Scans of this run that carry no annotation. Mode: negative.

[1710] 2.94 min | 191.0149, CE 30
109.0283(97)
127.0382(100)

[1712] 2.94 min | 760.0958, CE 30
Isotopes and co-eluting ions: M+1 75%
407.0063(75)
408.0042(24)
408.0188(36)
425.0136(17)
553.0626(75)
598.0646(100)
760.0896(88)

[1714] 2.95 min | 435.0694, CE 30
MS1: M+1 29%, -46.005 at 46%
173.0428(10)
191.0562(100)

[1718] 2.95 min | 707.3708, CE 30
173.0453(14)
179.0348(9)
191.0560(100)
353.0880(37)

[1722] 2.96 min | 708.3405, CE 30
173.0458(11)
179.0349(9)
180.0380(4)
191.0560(100)
192.0592(28)
353.0884(24)
354.0912(28)

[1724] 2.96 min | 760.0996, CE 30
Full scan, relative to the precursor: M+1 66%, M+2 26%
407.0105(86)
408.0152(54)
425.0231(19)
553.0695(43)
598.0625(100)
707.2704(10)
716.1089(12)
760.0944(24)

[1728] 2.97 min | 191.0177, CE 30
108.0206(90)
109.0282(100)

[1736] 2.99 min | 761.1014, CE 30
407.0081(100)
408.0079(35)
554.0759(19)
599.0738(29)

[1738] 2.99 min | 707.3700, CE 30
173.0451(15)
179.0343(10)
191.0559(100)
353.0885(36)

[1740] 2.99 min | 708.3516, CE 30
173.0456(14)
174.0484(4)
179.0350(11)
180.0378(4)
191.0560(100)
192.0593(28)
353.0888(26)
354.0921(27)

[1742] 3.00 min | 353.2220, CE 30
127.0395(4)
135.0447(11)
173.0451(7)
179.0347(4)
191.0561(100)

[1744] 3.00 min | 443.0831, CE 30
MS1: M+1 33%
191.0560(100)

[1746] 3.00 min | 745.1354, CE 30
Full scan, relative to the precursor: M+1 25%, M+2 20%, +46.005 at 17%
391.0426(100)
683.8071(5)

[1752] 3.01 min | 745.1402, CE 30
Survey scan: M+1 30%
191.0557(14)
391.0042(10)
391.0438(100)

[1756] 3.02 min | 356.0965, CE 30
191.0577(64)
193.0616(100)
194.0641(98)

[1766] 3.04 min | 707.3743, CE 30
173.0453(15)
179.0349(9)
191.0560(100)
353.0884(37)

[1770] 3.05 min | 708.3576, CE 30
173.0448(12)
174.0490(5)
179.0348(10)
180.0378(3)
191.0559(100)
192.0597(30)
353.0888(23)
354.0925(24)

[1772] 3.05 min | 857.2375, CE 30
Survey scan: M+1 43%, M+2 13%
173.0460(6)
179.0356(4)
191.0558(46)
281.0679(5)
341.0883(36)
353.0886(60)
383.0984(100)
485.1298(12)
503.1404(6)

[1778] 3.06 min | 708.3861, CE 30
173.0451(13)
174.0492(4)
179.0345(10)
180.0381(3)
191.0560(100)
192.0594(29)
353.0882(23)
354.0911(21)

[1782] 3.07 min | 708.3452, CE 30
173.0452(14)
174.0490(3)
179.0346(9)
180.0380(4)
191.0559(100)
191.1487(3)
192.0592(26)
353.0879(25)
354.0915(28)

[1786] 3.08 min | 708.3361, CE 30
173.0452(15)
174.0488(4)
179.0347(8)
180.0385(5)
191.0560(100)
191.1439(5)
192.0596(27)
353.0883(26)
354.0914(24)

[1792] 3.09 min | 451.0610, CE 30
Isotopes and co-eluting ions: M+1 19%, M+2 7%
173.0476(4)
191.0560(100)

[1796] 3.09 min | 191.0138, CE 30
108.0205(100)
127.0391(90)

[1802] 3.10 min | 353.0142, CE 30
127.0395(4)
135.0447(11)
173.0455(7)
179.0344(3)
191.0560(100)

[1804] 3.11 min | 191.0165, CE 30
108.0213(37)
109.0292(100)
111.0447(26)

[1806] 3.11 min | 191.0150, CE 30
108.0217(63)
109.0290(100)
127.0392(93)
171.0294(58)

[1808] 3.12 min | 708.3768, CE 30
173.0452(12)
179.0349(9)
180.0376(3)
191.0561(100)
192.0595(29)
353.0885(23)
354.0915(23)

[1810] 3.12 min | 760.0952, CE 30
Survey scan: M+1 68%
275.9707(15)
407.0081(98)
408.0144(56)
424.0130(17)
425.0232(16)
553.0664(68)
598.0652(100)
760.0959(78)

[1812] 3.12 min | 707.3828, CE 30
173.0453(14)
179.0348(9)
191.0559(100)
353.0882(35)

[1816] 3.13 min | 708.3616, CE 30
173.0451(16)
174.0486(3)
179.0347(9)
180.0381(4)
191.0561(100)
192.0595(28)
353.0882(23)
354.0916(24)

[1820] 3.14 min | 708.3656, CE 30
173.0455(15)
174.0490(5)
179.0346(9)
180.0387(5)
191.0560(100)
192.0594(30)
353.0880(24)
354.0917(24)

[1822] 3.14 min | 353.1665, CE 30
127.0398(4)
135.0448(11)
173.0452(8)
179.0349(4)
191.0560(100)

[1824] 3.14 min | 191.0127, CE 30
109.0295(100)
127.0393(49)

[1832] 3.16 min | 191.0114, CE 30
108.0218(100)
109.0299(94)
127.0398(53)

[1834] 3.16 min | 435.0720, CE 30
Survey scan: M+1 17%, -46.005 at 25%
191.0564(100)

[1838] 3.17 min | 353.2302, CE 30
127.0396(4)
135.0448(13)
173.0453(9)
179.0347(5)
191.0560(100)

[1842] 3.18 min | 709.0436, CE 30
173.0456(18)
174.0484(7)
175.0498(4)
179.0348(14)
180.0376(3)
191.0559(100)
191.1381(4)
192.0593(34)
193.0608(22)
353.0882(22)
354.0915(22)
355.0939(22)

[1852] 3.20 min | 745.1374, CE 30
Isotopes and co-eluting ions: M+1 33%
391.0114(5)
391.0440(100)

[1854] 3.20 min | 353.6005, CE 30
127.0395(5)
135.0444(15)
136.0487(7)
173.0452(7)
174.0488(7)
180.0388(6)
191.0560(100)
191.1372(4)
192.0595(65)

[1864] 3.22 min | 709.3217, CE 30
173.0457(22)
174.0492(8)
175.0506(6)
179.0346(10)
180.0383(7)
181.0407(4)
191.0561(100)
192.0592(38)
193.0608(23)
353.0882(26)
354.0914(27)
355.0943(27)

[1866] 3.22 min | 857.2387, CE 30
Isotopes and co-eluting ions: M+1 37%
161.0265(3)
173.0470(7)
179.0329(4)
191.0555(35)
251.0549(4)
281.0660(5)
323.0764(5)
341.0870(29)
353.0876(68)
383.0989(100)
485.1315(16)
503.1460(11)

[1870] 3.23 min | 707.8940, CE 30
173.0452(19)
174.0490(5)
179.0348(13)
180.0382(4)
191.0560(100)
192.0595(27)
353.0880(30)
354.0916(32)

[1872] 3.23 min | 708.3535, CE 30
173.0455(16)
174.0487(5)
179.0346(13)
180.0383(4)
191.0559(100)
192.0597(28)
353.0885(27)
354.0917(26)

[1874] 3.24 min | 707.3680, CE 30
173.0453(21)
179.0348(14)
191.0560(100)
353.0883(44)

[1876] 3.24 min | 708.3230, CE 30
173.0454(18)
174.0483(5)
179.0350(12)
180.0379(5)
191.0561(100)
191.1403(3)
192.0593(30)
353.0881(29)
354.0917(31)

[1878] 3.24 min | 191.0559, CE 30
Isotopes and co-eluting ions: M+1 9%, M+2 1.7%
108.0213(77)
109.0282(89)
111.0430(43)
127.0395(78)
191.0527(100)

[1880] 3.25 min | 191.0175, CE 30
109.0288(100)
127.0404(55)

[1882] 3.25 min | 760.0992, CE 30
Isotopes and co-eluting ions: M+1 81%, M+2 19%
407.0084(94)
408.0150(45)
553.0656(43)
598.0652(100)
760.0948(85)

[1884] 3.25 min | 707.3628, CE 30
173.0453(19)
179.0348(14)
191.0560(100)
353.0883(42)

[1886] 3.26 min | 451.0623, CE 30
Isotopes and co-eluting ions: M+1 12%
125.0237(5)
173.0455(8)
179.0352(7)
191.0558(100)
203.0723(9)
245.0835(9)
289.0720(24)

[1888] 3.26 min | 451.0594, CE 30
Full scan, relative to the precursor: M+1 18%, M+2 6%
109.0307(3)
125.0228(13)
135.0443(5)
137.0236(4)
151.0406(13)
161.0241(3)
165.0180(8)
173.0452(3)
179.0352(9)
191.0557(100)
203.0697(9)
205.0515(6)
245.0819(15)
289.0707(21)

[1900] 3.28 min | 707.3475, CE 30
173.0453(18)
179.0349(13)
191.0560(100)
353.0886(47)

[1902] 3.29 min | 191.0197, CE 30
108.0203(100)

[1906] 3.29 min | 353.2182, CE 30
127.0397(4)
135.0448(14)
173.0453(9)
179.0350(5)
191.0560(100)

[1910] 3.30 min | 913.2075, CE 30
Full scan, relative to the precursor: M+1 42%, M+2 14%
625.1432(28)
761.1566(100)
913.2065(50)

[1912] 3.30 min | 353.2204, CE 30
127.0399(4)
135.0448(13)
173.0455(9)
179.0345(4)
191.0560(100)

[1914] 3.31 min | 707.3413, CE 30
173.0451(19)
179.0350(14)
191.0560(100)
191.1357(3)
353.0886(47)

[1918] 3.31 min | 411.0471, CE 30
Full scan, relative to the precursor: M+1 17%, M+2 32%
135.0452(40)
157.0304(19)
179.0344(44)
191.0543(36)
201.0168(59)
375.0671(100)

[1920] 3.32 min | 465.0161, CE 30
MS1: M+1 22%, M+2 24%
167.0170(10)
191.0558(100)
192.1184(9)
192.9958(36)
201.0178(13)
375.0700(20)

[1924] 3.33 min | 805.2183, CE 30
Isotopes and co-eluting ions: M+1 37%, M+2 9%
173.0462(5)
179.0532(7)
191.0563(100)
263.0772(12)
353.0887(77)

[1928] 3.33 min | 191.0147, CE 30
191.0567(100)

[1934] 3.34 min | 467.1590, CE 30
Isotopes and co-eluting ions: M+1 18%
191.0559(16)
409.1227(14)
467.1620(100)

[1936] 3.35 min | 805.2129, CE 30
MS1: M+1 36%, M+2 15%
165.0196(26)
179.0565(19)
191.0562(100)
221.0647(12)
263.0786(22)
301.0335(9)
327.0729(15)
353.0884(69)
463.0929(19)

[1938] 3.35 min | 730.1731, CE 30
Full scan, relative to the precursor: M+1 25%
191.0562(9)
375.0694(100)
376.0739(99)
383.0186(5)

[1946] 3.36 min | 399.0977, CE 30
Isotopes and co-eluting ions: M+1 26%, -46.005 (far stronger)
176.0116(38)
191.0347(15)
191.0562(100)
366.0312(8)

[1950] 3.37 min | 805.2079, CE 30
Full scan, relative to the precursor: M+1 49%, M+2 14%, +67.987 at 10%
165.0194(52)
179.0563(36)
191.0565(45)
263.0780(100)
323.1002(5)
327.0732(30)
353.0876(30)
463.0888(40)
477.1280(10)
805.2085(10)

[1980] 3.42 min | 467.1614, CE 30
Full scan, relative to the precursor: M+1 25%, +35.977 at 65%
173.0435(5)
409.1177(7)
467.1621(100)

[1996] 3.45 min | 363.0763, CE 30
105.9090(17)
363.0763(100)

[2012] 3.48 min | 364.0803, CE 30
364.0792(100)

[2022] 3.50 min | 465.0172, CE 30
125.0247(14)
137.0238(74)
151.0388(7)
165.0562(8)
166.0261(7)
191.0558(87)
192.9962(40)
217.0863(6)
219.0657(7)
244.0741(26)
259.0988(8)
285.0776(16)
303.0875(100)
385.0579(7)

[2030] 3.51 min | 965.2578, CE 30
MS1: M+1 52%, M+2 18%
383.1002(29)
485.1306(18)
771.1805(95)
803.2041(25)
933.2379(80)
965.2532(100)

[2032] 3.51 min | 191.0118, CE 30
109.0294(100)

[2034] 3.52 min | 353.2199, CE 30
127.0397(3)
191.0560(100)

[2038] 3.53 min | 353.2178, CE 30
127.0398(3)
191.0560(100)

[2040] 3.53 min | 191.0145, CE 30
191.0554(100)

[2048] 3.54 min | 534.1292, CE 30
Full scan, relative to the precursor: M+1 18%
135.0441(38)
173.0445(48)
179.0314(26)
191.0567(100)
222.0223(47)
248.0048(75)
371.0977(27)

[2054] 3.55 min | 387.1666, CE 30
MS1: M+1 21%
163.1139(100)

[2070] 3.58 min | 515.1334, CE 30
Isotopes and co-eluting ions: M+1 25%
135.0456(15)
161.0241(38)
173.0454(12)
179.0338(30)
191.0561(100)
323.0779(72)

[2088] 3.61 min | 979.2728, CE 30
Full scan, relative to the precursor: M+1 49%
353.0870(9)
623.1652(11)
785.1935(100)
817.2196(15)
947.2501(18)
979.2695(64)

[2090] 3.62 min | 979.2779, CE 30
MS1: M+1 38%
353.0811(7)
785.1943(93)
817.2294(10)
947.2465(22)
979.2715(100)

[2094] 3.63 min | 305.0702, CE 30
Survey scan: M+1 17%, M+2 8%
225.1134(100)

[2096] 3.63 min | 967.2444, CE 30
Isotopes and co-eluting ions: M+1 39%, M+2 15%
341.0897(42)
383.0975(100)
463.0902(18)
485.1314(36)
503.1386(45)
519.1129(11)
612.3430(6)
621.1423(19)
639.1569(24)
787.2025(10)
804.2082(10)
805.2114(44)
869.2104(7)
967.2507(90)

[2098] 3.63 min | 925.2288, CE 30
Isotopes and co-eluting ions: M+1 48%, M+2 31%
201.0148(19)
239.0566(14)
299.0789(100)
327.0679(11)
341.0884(94)
353.0507(16)
383.1019(13)
443.1212(44)
461.1293(92)
463.0899(72)
477.1042(16)
925.2341(58)

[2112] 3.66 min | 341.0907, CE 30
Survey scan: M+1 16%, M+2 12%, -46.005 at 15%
137.0252(41)
138.9709(20)
341.0915(100)

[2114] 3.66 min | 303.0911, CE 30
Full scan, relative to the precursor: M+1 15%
259.8978(56)
303.0887(100)

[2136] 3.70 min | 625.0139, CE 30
178.9985(4)
300.0279(100)
301.0359(17)
445.0790(3)

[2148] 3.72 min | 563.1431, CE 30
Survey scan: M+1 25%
161.0250(100)
173.0446(28)
179.0343(24)
251.0584(23)
281.0673(28)
284.0351(79)
298.0485(16)
299.0578(61)
307.0837(24)
341.0975(15)
383.0988(38)
407.1010(14)
446.0878(29)
517.2321(33)

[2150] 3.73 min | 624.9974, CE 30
178.9982(4)
300.0278(100)
301.0356(15)
445.0793(3)

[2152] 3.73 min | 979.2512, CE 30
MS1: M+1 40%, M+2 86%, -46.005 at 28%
191.0554(20)
353.0886(37)
625.1432(100)
785.1965(43)
817.2233(11)
947.2440(14)

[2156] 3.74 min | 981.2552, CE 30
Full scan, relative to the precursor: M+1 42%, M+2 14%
341.0857(18)
354.0885(12)
383.0990(100)
477.1065(52)
485.1319(36)
503.1412(21)
533.1321(13)
625.1431(58)
627.1466(15)
635.1639(17)
677.1722(24)
787.1742(17)
819.1929(19)
981.2629(54)

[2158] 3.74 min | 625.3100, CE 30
178.9985(4)
271.0249(6)
300.0279(100)
301.0356(15)

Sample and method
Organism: Ipomoea batatas
Instrument: Shimadzu LCMS-9030
Sample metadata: strain: Bellevue; extract: 80% methanol; method: reversed-phase C18, negative mode, Shimadzu LCMS-9030 qTOF; material: leaves; number: 4; chromatography: Reversed phase; Shim pack Velox C18 (100 x 2.1 mm, 2.7 um)
Project: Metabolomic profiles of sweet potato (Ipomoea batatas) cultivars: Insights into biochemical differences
